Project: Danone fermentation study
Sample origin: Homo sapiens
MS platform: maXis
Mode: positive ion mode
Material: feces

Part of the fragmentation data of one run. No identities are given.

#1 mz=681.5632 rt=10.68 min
337.103 [43]
338.108 [12]
365.135 [100]
366.138 [22]
367.140 [5]
678.411 [6]
681.560 [73]

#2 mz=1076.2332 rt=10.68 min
87.033 [3]
87.045 [8]
88.048 [4]
157.104 [2]
175.137 [5]
186.124 [2]
233.177 [2]
740.017 [3]
996.720 [2]
1036.248 [2]
1047.716 [6]
1048.214 [5]
1048.725 [5]
1052.728 [3]
1053.219 [4]
1053.719 [2]
1071.583 [2]
1073.147 [3]
1073.251 [11]
1073.758 [15]
1074.249 [11]
1076.227 [100]

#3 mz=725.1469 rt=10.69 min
81.031 [4]
87.043 [12]
117.090 [4]
175.130 [3]
200.123 [3]
258.166 [3]
261.168 [3]
267.176 [3]
315.205 [3]
679.470 [4]
685.437 [14]
686.435 [5]
706.151 [9]
706.483 [16]
706.812 [11]
707.149 [4]
721.636 [4]
721.799 [3]
723.164 [21]
723.500 [20]
723.580 [5]
725.153 [100]

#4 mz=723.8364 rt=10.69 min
81.031 [22]
87.044 [83]
117.090 [17]
200.124 [17]
229.140 [20]
267.180 [18]
283.264 [100]
284.267 [31]
438.286 [22]
545.366 [16]
563.375 [21]
685.436 [82]
686.441 [46]
706.147 [35]
706.487 [20]
720.644 [33]
721.498 [17]
721.560 [21]
721.633 [25]
721.844 [22]
722.184 [20]
723.833 [83]

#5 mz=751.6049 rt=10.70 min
87.043 [3]
101.071 [2]
117.088 [2]
309.280 [3]
310.284 [4]
493.327 [2]
706.162 [2]
706.476 [2]
715.832 [3]
725.146 [6]
725.492 [6]
725.835 [6]
726.170 [3]
748.156 [2]
748.489 [8]
748.627 [2]
749.027 [2]
749.496 [12]
749.612 [3]
749.839 [16]
749.961 [3]
751.607 [100]

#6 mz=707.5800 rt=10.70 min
117.092 [17]
233.176 [13]
267.175 [17]
305.871 [15]
364.248 [12]
365.134 [100]
366.142 [28]
389.250 [24]
409.266 [12]
447.296 [12]
467.309 [14]
496.324 [16]
505.333 [19]
525.351 [17]
563.380 [16]
679.463 [21]
704.498 [25]
704.835 [22]
705.167 [25]
705.456 [32]
705.789 [19]
707.575 [59]

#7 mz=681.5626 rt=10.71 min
337.105 [32]
338.108 [9]
365.135 [100]
366.140 [17]
678.411 [4]
681.565 [70]

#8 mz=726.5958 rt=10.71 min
87.044 [11]
200.121 [5]
685.431 [19]
686.432 [11]
706.150 [16]
706.479 [15]
706.829 [6]
723.168 [6]
723.491 [13]
723.842 [15]
724.174 [11]
724.505 [10]
724.817 [100]
726.594 [96]

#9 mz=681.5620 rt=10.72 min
337.105 [46]
338.109 [10]
365.136 [98]
366.139 [26]
678.407 [6]
681.563 [100]

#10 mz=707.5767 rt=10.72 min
99.081 [9]
117.089 [11]
206.141 [8]
267.180 [8]
306.209 [12]
365.137 [97]
366.139 [26]
380.245 [11]
389.251 [9]
438.291 [16]
467.307 [8]
505.342 [14]
554.379 [8]
632.435 [8]
679.459 [12]
704.497 [17]
704.830 [20]
704.967 [9]
705.162 [17]
705.480 [20]
705.812 [13]
707.578 [100]

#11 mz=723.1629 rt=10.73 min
81.029 [15]
87.044 [33]
175.134 [28]
229.140 [19]
233.169 [15]
247.827 [15]
267.182 [28]
273.177 [18]
283.263 [100]
284.268 [18]
447.288 [16]
467.308 [14]
563.377 [24]
685.429 [46]
719.487 [17]
719.592 [16]
720.474 [14]
720.630 [54]
721.502 [27]
721.567 [36]
721.636 [37]
723.155 [34]

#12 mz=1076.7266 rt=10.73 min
87.043 [12]
145.086 [3]
175.133 [7]
683.009 [2]
853.558 [2]
853.609 [3]
911.612 [3]
969.690 [3]
999.696 [2]
1047.719 [3]
1048.231 [4]
1048.720 [6]
1052.721 [5]
1053.216 [5]
1053.718 [6]
1054.247 [3]
1073.247 [13]
1073.755 [18]
1074.096 [2]
1074.267 [18]
1074.757 [11]
1076.734 [100]

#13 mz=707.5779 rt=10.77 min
117.092 [5]
175.134 [3]
248.164 [4]
267.178 [4]
337.110 [4]
365.134 [53]
366.140 [11]
371.248 [4]
389.256 [4]
409.261 [5]
447.289 [5]
679.450 [3]
704.448 [3]
704.500 [8]
704.556 [6]
704.839 [3]
704.972 [9]
705.171 [4]
705.470 [13]
705.558 [3]
705.796 [8]
707.579 [100]

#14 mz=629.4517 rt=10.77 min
163.147 [5]
226.959 [6]
233.075 [68]
283.267 [18]
284.268 [7]
287.204 [6]
289.280 [5]
299.063 [5]
309.967 [5]
312.259 [5]
337.108 [6]
365.110 [7]
383.360 [6]
397.387 [6]
585.393 [7]
626.414 [10]
627.347 [9]
627.434 [8]
627.479 [13]
627.531 [5]
627.762 [6]
629.448 [100]

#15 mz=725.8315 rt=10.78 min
81.031 [3]
87.045 [3]
99.079 [4]
117.090 [2]
175.133 [3]
215.146 [3]
267.179 [2]
273.185 [2]
305.872 [2]
325.222 [2]
364.250 [2]
438.286 [2]
467.303 [2]
525.351 [2]
554.372 [2]
621.425 [2]
685.436 [5]
723.170 [4]
723.497 [5]
723.843 [8]
724.175 [9]
725.832 [100]

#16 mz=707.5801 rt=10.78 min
81.030 [6]
87.043 [3]
99.084 [3]
117.089 [3]
175.134 [3]
186.123 [5]
337.106 [3]
363.921 [4]
365.135 [63]
366.137 [15]
367.143 [4]
563.381 [3]
704.570 [3]
704.840 [4]
704.977 [4]
705.470 [7]
705.567 [3]
705.808 [12]
707.579 [100]

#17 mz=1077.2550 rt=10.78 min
87.044 [5]
117.090 [5]
186.126 [2]
505.333 [2]
563.382 [2]
582.889 [2]
621.416 [2]
679.459 [2]
796.548 [2]
853.602 [2]
911.622 [2]
969.669 [2]
1025.226 [2]
1027.678 [2]
1053.216 [2]
1073.252 [9]
1073.743 [5]
1074.249 [5]
1074.789 [7]
1075.276 [10]
1075.729 [35]
1077.245 [100]

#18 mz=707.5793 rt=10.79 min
81.032 [4]
305.874 [4]
365.137 [71]
366.137 [11]
505.334 [3]
704.498 [6]
704.972 [6]
705.459 [13]
705.801 [10]
707.580 [100]

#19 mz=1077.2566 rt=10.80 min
87.043 [3]
99.082 [2]
186.128 [2]
200.124 [2]
313.197 [3]
331.218 [2]
389.260 [2]
505.338 [4]
563.373 [2]
621.416 [2]
795.542 [3]
796.540 [3]
912.640 [2]
969.661 [2]
1052.726 [2]
1073.724 [3]
1074.251 [6]
1074.769 [6]
1075.027 [2]
1075.276 [7]
1075.727 [26]
1077.248 [100]

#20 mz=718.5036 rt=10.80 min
87.043 [37]
117.091 [50]
244.165 [65]
267.179 [74]
283.261 [90]
284.269 [35]
305.871 [41]
325.228 [43]
337.107 [34]
380.245 [51]
389.250 [33]
409.270 [58]
438.288 [100]
447.291 [64]
467.309 [68]
467.811 [37]
496.326 [81]
505.331 [50]
525.351 [50]
621.416 [35]
715.478 [43]
715.818 [34]

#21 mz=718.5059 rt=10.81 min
115.074 [30]
117.093 [55]
186.126 [42]
233.175 [56]
267.176 [36]
283.263 [100]
284.268 [34]
349.259 [30]
351.228 [29]
380.253 [62]
409.768 [29]
438.291 [33]
438.796 [38]
447.289 [55]
467.305 [49]
496.333 [42]
505.335 [54]
525.348 [28]
563.375 [43]
621.414 [43]
679.464 [66]
715.479 [29]

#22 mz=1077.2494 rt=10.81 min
81.030 [3]
87.044 [4]
99.082 [2]
117.095 [2]
157.121 [1]
389.257 [2]
505.340 [2]
563.378 [3]
622.422 [2]
737.501 [4]
795.536 [2]
853.587 [1]
911.630 [2]
1048.242 [1]
1052.713 [2]
1073.251 [4]
1073.741 [2]
1074.266 [7]
1074.771 [8]
1075.276 [8]
1075.717 [18]
1077.248 [100]

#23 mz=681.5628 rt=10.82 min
337.105 [26]
338.108 [5]
365.135 [49]
366.139 [11]
367.143 [3]
678.418 [4]
681.562 [100]

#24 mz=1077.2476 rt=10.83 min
117.090 [2]
159.137 [1]
175.129 [3]
447.290 [3]
505.338 [1]
563.377 [2]
621.414 [2]
679.464 [2]
725.829 [1]
737.488 [2]
795.554 [4]
853.576 [2]
1045.888 [1]
1073.257 [3]
1073.640 [1]
1073.740 [3]
1074.169 [1]
1074.261 [9]
1074.769 [8]
1075.281 [7]
1075.737 [13]
1077.250 [100]

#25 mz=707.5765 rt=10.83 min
365.134 [63]
366.141 [15]
367.145 [3]
704.473 [6]
705.467 [5]
705.797 [3]
707.575 [100]

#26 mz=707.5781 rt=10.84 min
108.086 [3]
117.089 [4]
233.179 [3]
365.135 [49]
366.136 [9]
367.144 [2]
704.483 [4]
704.620 [2]
704.980 [3]
705.457 [4]
705.573 [2]
705.794 [8]
707.578 [100]

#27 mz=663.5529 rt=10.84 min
87.038 [2]
101.071 [4]
216.995 [3]
217.203 [2]
247.835 [2]
257.156 [3]
269.193 [4]
319.189 [3]
327.070 [2]
348.208 [2]
365.134 [5]
366.096 [3]
374.115 [3]
439.189 [2]
551.326 [3]
583.887 [2]
585.203 [3]
661.452 [7]
661.495 [3]
661.540 [4]
661.800 [7]
663.550 [100]

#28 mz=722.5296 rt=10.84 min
81.032 [40]
87.045 [45]
99.080 [47]
117.090 [60]
233.174 [43]
247.835 [49]
283.264 [79]
305.876 [64]
306.207 [53]
344.902 [42]
351.228 [41]
409.266 [85]
438.287 [70]
447.292 [100]
467.309 [99]
496.327 [43]
505.332 [68]
525.349 [48]
563.387 [44]
621.418 [53]
679.459 [77]
720.640 [43]

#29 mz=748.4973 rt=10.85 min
309.276 [28]
337.098 [8]
361.996 [7]
365.130 [12]
676.585 [14]
677.591 [11]
683.508 [9]
725.498 [100]
725.831 [96]
726.163 [51]
726.497 [41]
727.167 [7]
744.494 [12]
744.838 [28]
745.164 [15]
745.467 [9]
745.500 [9]
745.561 [11]
746.518 [9]
746.571 [9]
746.642 [15]
748.498 [18]

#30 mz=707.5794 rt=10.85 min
117.090 [2]
175.133 [2]
337.105 [2]
365.135 [46]
366.140 [7]
367.144 [2]
704.420 [2]
704.466 [4]
704.966 [2]
705.470 [5]
705.559 [4]
705.800 [6]
707.578 [100]

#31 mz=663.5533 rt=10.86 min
87.044 [5]
158.963 [3]
233.171 [2]
259.167 [3]
304.225 [2]
310.277 [3]
311.247 [3]
320.194 [3]
322.959 [3]
333.200 [3]
365.138 [4]
380.755 [3]
551.352 [2]
649.689 [2]
660.443 [3]
660.522 [2]
660.791 [3]
661.452 [11]
661.534 [7]
661.787 [7]
661.940 [3]
663.554 [100]

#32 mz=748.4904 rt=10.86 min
309.280 [24]
325.215 [7]
615.575 [11]
616.577 [8]
669.470 [6]
677.585 [12]
683.497 [19]
725.496 [100]
725.763 [11]
725.837 [74]
726.169 [83]
726.500 [52]
726.831 [11]
744.506 [28]
744.834 [22]
745.166 [52]
745.439 [10]
745.508 [15]
745.603 [12]
745.817 [9]
746.639 [17]
746.673 [13]

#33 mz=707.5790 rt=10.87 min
99.080 [2]
117.091 [2]
273.193 [2]
337.104 [2]
365.135 [42]
366.139 [11]
704.469 [3]
704.586 [2]
704.984 [2]
705.472 [5]
705.801 [6]
707.578 [100]

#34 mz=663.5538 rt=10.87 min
87.043 [5]
90.978 [1]
101.069 [3]
132.964 [2]
284.269 [2]
305.218 [2]
309.275 [3]
320.190 [2]
345.982 [2]
358.758 [2]
365.142 [2]
371.329 [2]
380.242 [2]
395.250 [2]
400.223 [2]
486.351 [2]
660.546 [2]
661.226 [2]
661.447 [12]
661.522 [5]
661.798 [4]
663.553 [100]

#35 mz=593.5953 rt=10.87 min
158.962 [5]
282.284 [8]
309.327 [15]
310.311 [100]
311.312 [28]
327.338 [13]
590.057 [7]
590.383 [4]
591.135 [5]
591.351 [4]
591.497 [13]
593.594 [53]

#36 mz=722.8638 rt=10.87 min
99.080 [47]
101.095 [43]
117.090 [82]
175.132 [78]
186.123 [43]
273.187 [44]
305.870 [59]
325.217 [43]
344.900 [39]
389.249 [59]
409.267 [61]
438.287 [76]
438.790 [53]
447.292 [63]
467.308 [62]
496.327 [78]
505.332 [60]
525.351 [63]
563.380 [66]
621.416 [65]
679.456 [100]
680.462 [44]

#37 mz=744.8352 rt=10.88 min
87.043 [13]
157.122 [12]
301.178 [8]
309.277 [36]
327.234 [10]
401.234 [12]
609.493 [32]
676.574 [21]
679.469 [9]
725.494 [89]
725.833 [100]
726.086 [10]
726.165 [73]
726.509 [25]
727.165 [10]
741.435 [8]
741.521 [12]
741.595 [19]
742.504 [21]
742.855 [37]
743.181 [28]
744.830 [85]

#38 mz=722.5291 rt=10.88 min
117.091 [100]
175.133 [48]
186.125 [51]
215.146 [40]
267.178 [73]
306.205 [41]
325.219 [45]
389.256 [85]
409.269 [64]
409.769 [52]
438.284 [86]
447.294 [95]
467.310 [71]
496.330 [48]
505.335 [79]
525.353 [68]
554.368 [47]
563.378 [49]
621.415 [85]
679.457 [98]
680.469 [42]
685.438 [40]

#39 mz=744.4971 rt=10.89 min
87.043 [15]
261.178 [5]
309.283 [12]
327.226 [14]
359.202 [5]
365.145 [6]
609.494 [8]
676.578 [5]
701.503 [5]
725.503 [53]
725.833 [84]
726.165 [43]
726.508 [31]
726.850 [7]
740.617 [10]
740.843 [6]
741.503 [8]
741.573 [12]
742.518 [18]
742.779 [5]
742.850 [27]
744.496 [100]

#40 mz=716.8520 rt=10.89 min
81.031 [51]
99.082 [53]
117.090 [72]
175.132 [100]
186.125 [55]
233.174 [49]
247.829 [75]
267.176 [74]
273.181 [49]
302.206 [57]
325.219 [54]
389.252 [81]
409.269 [87]
438.290 [79]
447.292 [70]
466.309 [49]
467.816 [52]
496.327 [54]
505.338 [69]
525.349 [65]
563.383 [49]
679.460 [66]

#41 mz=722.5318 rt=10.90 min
99.080 [66]
117.090 [100]
175.135 [58]
215.145 [70]
244.167 [89]
267.177 [84]
305.872 [74]
325.221 [96]
363.915 [78]
383.259 [59]
389.250 [87]
409.269 [71]
409.771 [66]
438.290 [93]
447.288 [59]
467.306 [63]
496.334 [92]
505.331 [76]
525.348 [81]
563.380 [62]
621.422 [99]
679.462 [78]

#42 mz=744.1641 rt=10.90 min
81.029 [10]
87.045 [22]
101.067 [7]
117.090 [13]
226.955 [7]
229.144 [9]
309.280 [27]
310.279 [7]
317.213 [7]
325.194 [8]
609.487 [10]
703.513 [9]
725.501 [65]
725.730 [7]
725.835 [61]
726.165 [65]
740.507 [8]
740.551 [9]
741.570 [11]
742.508 [21]
742.623 [9]
744.164 [100]

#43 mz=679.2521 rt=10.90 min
283.262 [12]
337.104 [40]
338.107 [5]
365.135 [100]
366.137 [16]
609.486 [7]
676.607 [6]
677.410 [16]

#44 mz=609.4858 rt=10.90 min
87.043 [11]
95.087 [7]
101.068 [10]
128.107 [8]
164.921 [17]
226.958 [9]
241.825 [6]
273.184 [6]
300.103 [6]
302.961 [8]
308.294 [6]
327.225 [70]
328.226 [17]
337.072 [8]
337.105 [14]
365.141 [8]
565.897 [7]
566.966 [7]
606.388 [9]
606.521 [10]
607.489 [8]
609.480 [100]

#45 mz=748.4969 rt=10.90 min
309.281 [22]
327.227 [5]
609.482 [8]
676.591 [6]
703.523 [17]
705.532 [5]
725.496 [100]
725.597 [6]
725.831 [84]
726.169 [48]
726.496 [37]
726.826 [8]
744.503 [23]
744.837 [51]
745.176 [49]
745.420 [7]
745.511 [28]
745.830 [12]
746.406 [7]
746.461 [7]
746.644 [11]
748.494 [12]

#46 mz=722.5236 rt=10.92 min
99.080 [77]
117.092 [94]
157.122 [60]
175.134 [69]
233.175 [60]
267.178 [80]
305.872 [70]
325.221 [54]
380.244 [53]
389.253 [74]
409.267 [82]
438.290 [70]
438.787 [60]
447.295 [100]
467.308 [85]
496.328 [63]
505.336 [85]
525.353 [49]
525.850 [52]
563.372 [52]
621.422 [64]
679.462 [75]

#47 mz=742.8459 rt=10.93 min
87.043 [65]
117.089 [23]
177.112 [16]
200.123 [26]
258.165 [20]
306.205 [17]
474.294 [18]
646.436 [17]
713.455 [16]
719.253 [17]
725.497 [98]
725.833 [45]
739.027 [16]
739.431 [23]
739.501 [25]
739.591 [52]
739.827 [19]
740.560 [22]
740.606 [18]
740.860 [30]
741.213 [18]
742.846 [100]

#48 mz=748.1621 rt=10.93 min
226.950 [7]
309.279 [7]
609.487 [5]
703.521 [31]
704.520 [12]
725.417 [7]
725.498 [55]
725.834 [88]
726.168 [50]
726.502 [38]
726.836 [12]
744.159 [55]
744.497 [95]
744.585 [7]
744.832 [100]
745.093 [5]
745.173 [59]
745.497 [25]
745.554 [9]
745.846 [10]
746.177 [6]
746.636 [6]

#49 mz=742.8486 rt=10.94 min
87.043 [100]
203.129 [45]
233.174 [25]
258.162 [31]
309.273 [34]
316.210 [39]
327.231 [28]
341.208 [22]
401.220 [21]
427.276 [26]
525.347 [28]
725.497 [68]
725.829 [84]
726.169 [31]
731.472 [21]
739.487 [44]
739.529 [32]
739.605 [89]
740.192 [27]
740.606 [23]
740.873 [33]
741.209 [28]

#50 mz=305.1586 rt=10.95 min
80.949 [4]
91.055 [5]
171.073 [2]
194.869 [4]
213.237 [2]
238.140 [5]
238.963 [3]
303.075 [2]
303.097 [2]
303.143 [3]
303.187 [2]
305.155 [100]

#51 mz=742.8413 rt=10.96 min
81.031 [12]
87.044 [51]
200.119 [12]
258.163 [13]
325.212 [10]
341.208 [10]
401.230 [14]
429.298 [10]
554.374 [12]
725.498 [64]
725.837 [28]
726.132 [10]
729.498 [11]
738.550 [10]
739.610 [15]
740.598 [16]
742.844 [100]

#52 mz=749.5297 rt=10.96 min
419.257 [9]
433.261 [4]
467.311 [4]
683.507 [4]
703.523 [35]
704.524 [28]
705.532 [6]
725.496 [100]
725.736 [5]
725.835 [90]
726.167 [45]
726.502 [18]
726.839 [5]
745.469 [5]
745.516 [12]
745.850 [10]
746.173 [6]
746.566 [5]
747.487 [9]
747.749 [5]
749.531 [11]

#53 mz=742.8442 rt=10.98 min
87.043 [37]
117.095 [18]
203.127 [18]
258.160 [20]
287.181 [11]
315.179 [14]
337.109 [12]
338.114 [10]
401.232 [27]
455.312 [11]
524.367 [12]
552.345 [14]
561.380 [15]
703.488 [12]
710.513 [11]
725.498 [53]
725.843 [30]
739.490 [23]
739.609 [21]
740.613 [26]
740.860 [19]
742.851 [100]

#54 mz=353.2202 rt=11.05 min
124.092 [11]
148.087 [10]
186.891 [5]
208.938 [5]
230.140 [100]
231.143 [19]
254.143 [6]
270.891 [4]
353.219 [10]

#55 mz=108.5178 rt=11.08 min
86.007 [30]
86.990 [13]
87.004 [100]
89.001 [9]
90.946 [10]
95.012 [40]
96.009 [73]
98.012 [33]
99.013 [10]
100.067 [7]
106.011 [8]

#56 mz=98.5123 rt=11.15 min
87.004 [88]
90.947 [5]
96.010 [100]
97.011 [10]

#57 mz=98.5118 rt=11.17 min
78.000 [5]
86.971 [5]
87.005 [100]
88.008 [9]
90.948 [6]
95.013 [8]
96.010 [63]
97.010 [35]

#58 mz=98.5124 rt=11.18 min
75.931 [5]
87.004 [100]
88.001 [5]
90.949 [5]
92.949 [7]
95.012 [11]
96.011 [52]
97.011 [21]

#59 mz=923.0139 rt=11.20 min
185.951 [5]
227.924 [7]
247.934 [22]
249.928 [5]
250.911 [9]
299.926 [5]
319.931 [9]
321.931 [10]
339.943 [9]
362.926 [5]
433.939 [6]
453.947 [9]
515.958 [5]
543.961 [8]
563.968 [10]
565.965 [26]
675.980 [5]
677.975 [49]
678.997 [8]
789.994 [60]
790.998 [10]
923.010 [100]

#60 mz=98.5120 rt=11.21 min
77.999 [9]
86.006 [6]
87.004 [100]
87.999 [5]
90.950 [6]
91.046 [5]
95.014 [5]
96.010 [69]
96.052 [5]
97.010 [29]
